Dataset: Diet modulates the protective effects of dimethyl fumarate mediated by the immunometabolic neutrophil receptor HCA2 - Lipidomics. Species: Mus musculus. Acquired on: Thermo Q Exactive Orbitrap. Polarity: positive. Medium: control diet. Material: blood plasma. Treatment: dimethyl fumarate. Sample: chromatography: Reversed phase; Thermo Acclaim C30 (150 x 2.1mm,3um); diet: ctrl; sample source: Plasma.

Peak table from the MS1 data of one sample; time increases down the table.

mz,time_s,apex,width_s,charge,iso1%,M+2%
1400.8246,519,3.0e6,13,-,-,-
754.5347,522,9.7e6,10,-,-,-
625.5174,522,5.4e6,16,1,41,-
794.5664,522,4.4e6,16,1,52,-
796.5830,522,4.1e6,16,-,-,-
1610.1162,522,2.2e6,24,-,-,-
1520.2058,526,6.5e6,13,-,-,-
1195.3276,526,5.1e6,13,2,125,-
2346.1879,529,8.9e6,12,2,325,-
1954.9063,529,6.8e6,10,2,207,-
1965.8956,529,5.1e6,12,2,215,-
1957.9025,529,4.4e6,15,-,-,-
2349.6886,529,4.2e6,15,1,51,-
2748.9590,529,2.8e6,12,-,-,-
2750.4651,529,2.8e6,12,-,-,-
2338.6718,529,2.8e6,15,-,-,-
2738.9683,529,2.5e6,12,-,-,-
820.5246,529,2.1e6,16,-,-,-
2332.6793,529,2.0e6,28,-,-,-
1958.4015,529,1.9e6,12,-,-,-
2772.4527,529,1.5e6,12,1,105,-
793.5538,529,1.4e6,17,-,-,-
2371.1832,533,7.7e6,12,-,-,-
782.4295,533,5.2e6,12,-,-,-
1185.3445,533,4.6e6,12,-,-,-
2306.6822,533,3.8e6,12,1,97,-
575.5015,533,2.6e6,15,-,-,-
2761.9637,533,2.5e6,12,-,-,-
1947.3843,533,2.4e6,35,-,-,-
1979.9064,536,8.8e6,12,1,60,-
2381.1781,536,8.6e6,12,1,101,-
790.5383,536,8.5e6,15,-,-,-
1572.0974,536,7.9e6,9,1,109,-
1588.6252,536,7.6e6,12,-,-,-
1981.4152,536,5.2e6,12,-,-,-
1989.8978,536,3.5e6,12,2,159,-
2350.1823,536,2.1e6,15,-,-,-
1562.1110,538,7.6e6,28,1,100,-
1185.8467,538,2.4e6,15,-,-,-
805.6193,541,9.0e6,12,1,49,-
1501.1168,541,4.7e6,12,1,70,-
2333.6856,541,4.2e6,22,2,147,-
2319.6833,541,3.4e6,18,-,-,-
758.7007,544,5.6e6,17,-,-,-
1945.8904,544,2.6e6,14,-,-,-
1566.5844,547,9.6e6,9,-,-,-
705.5880,547,9.3e6,17,1,34,-
1516.9703,547,9.2e6,13,-,-,-
1527.1141,547,9.1e6,19,2,164,-
1517.2957,547,7.8e6,13,-,-,-
1568.5950,547,7.5e6,16,1,115,83
379.0267,547,5.7e6,13,2,44,-
1915.3878,547,5.3e6,13,-,-,-
379.2775,547,5.1e6,13,-,-,-
2676.4579,547,5.0e6,13,1,66,-
2675.9532,547,3.2e6,13,-,-,-
1148.3355,547,3.2e6,17,2,194,-
1909.4269,547,3.2e6,17,-,-,-
2689.9604,547,2.4e6,13,-,-,-
260.2277,547,2.3e6,13,-,-,-
1491.1187,547,2.1e6,12,-,-,-
1159.3308,550,9.4e6,13,2,117,-
1558.0975,550,5.6e6,17,1,43,-
796.5216,550,4.1e6,23,-,-,-
1926.8918,550,3.6e6,13,-,-,-
1928.8959,550,3.2e6,13,-,-,-
1941.9010,550,3.1e6,23,2,154,-
1670.1300,550,2.7e6,16,-,-,-
2305.6696,550,2.7e6,25,-,-,-
2300.7043,554,7.5e6,20,1,59,-
2334.6898,554,6.1e6,14,2,177,-
2326.7026,554,5.0e6,16,-,-,-
651.5315,554,4.8e6,16,1,43,-
1934.4168,554,4.5e6,20,-,-,-
1933.9124,554,4.1e6,20,-,-,-
2312.6909,554,3.7e6,17,-,-,-
2338.1909,554,3.3e6,13,-,-,-
1581.6068,554,2.4e6,26,2,139,-
1577.6332,558,9.6e6,13,2,152,-
1524.0976,558,9.6e6,18,1,102,49
1579.1483,558,9.6e6,23,-,-,-
1969.4219,558,6.5e6,10,-,-,-
1185.3439,558,5.8e6,13,2,183,-
1576.1345,558,3.1e6,14,-,-,-
1563.6245,558,2.6e6,13,-,-,-
1982.9282,558,2.5e6,10,-,-,-
1967.9066,558,2.5e6,13,-,-,-
1948.3932,558,2.0e6,38,-,-,-
609.5214,558,1.0e6,17,-,-,-
816.5890,561,9.5e6,18,1,55,-
625.5177,561,7.9e6,13,1,41,-
1604.1633,561,6.1e6,17,-,-,-
1550.1261,561,6.0e6,35,-,-,-
1589.1303,561,4.6e6,14,-,-,-
1590.6444,561,3.2e6,14,-,-,-
1198.8545,561,2.9e6,14,-,-,-
1632.1145,561,2.2e6,21,1,109,59
1614.1405,561,2.2e6,17,1,100,-
822.5386,561,2.2e6,14,-,-,-
804.5508,564,6.9e6,17,-,-,-
